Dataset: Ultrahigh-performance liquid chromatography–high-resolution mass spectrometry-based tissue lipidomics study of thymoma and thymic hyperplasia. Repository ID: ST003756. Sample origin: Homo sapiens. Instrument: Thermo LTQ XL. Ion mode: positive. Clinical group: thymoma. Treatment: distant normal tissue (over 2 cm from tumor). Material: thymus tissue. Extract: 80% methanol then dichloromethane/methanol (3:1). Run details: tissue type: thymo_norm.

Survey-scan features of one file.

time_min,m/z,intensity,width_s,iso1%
1.78,284.295,3.0e5,6,16
1.79,593.597,4.1e5,6,38
1.81,310.310,3.9e5,7,20
1.81,619.612,2.7e5,6,32
1.81,118.086,9.1e4,7,-
1.81,174.160,8.5e4,50,-
1.84,391.284,6.1e5,8,24
1.86,436.341,3.8e5,8,24
1.86,456.440,1.1e5,7,15
1.86,522.203,1.0e5,6,22
1.93,661.489,2.0e5,8,31
1.95,633.457,1.8e5,9,27
2.00,770.667,1.4e5,8,29
2.00,742.635,6.8e4,8,33
2.02,102.127,1.7e5,8,-
2.08,132.101,9.1e4,44,-
2.08,118.086,8.6e4,11,-
2.08,368.424,8.1e4,9,13
2.09,102.127,2.4e5,6,-
2.15,104.106,1.1e5,4,-
2.17,102.127,2.5e5,3,-
2.17,100.075,2.1e5,8,-
2.20,102.127,2.4e5,6,-
2.20,100.075,1.9e5,8,-
2.24,102.127,2.6e5,6,-
2.26,113.107,7.3e4,31,-
2.30,538.143,8.0e4,9,23
2.32,104.106,1.1e5,9,-
2.37,118.086,8.1e4,7,-
2.41,100.075,1.7e5,18,-
2.43,104.106,9.9e4,6,-
2.43,702.212,9.1e4,8,40
2.45,102.127,2.6e5,6,-
2.45,100.075,1.5e5,3,-
2.45,177.033,1.0e5,51,-
2.48,104.106,9.8e4,8,-
2.48,132.101,7.8e4,10,-
2.50,113.107,7.8e4,16,-
2.52,118.086,8.9e4,7,-
2.52,174.160,7.7e4,44,-
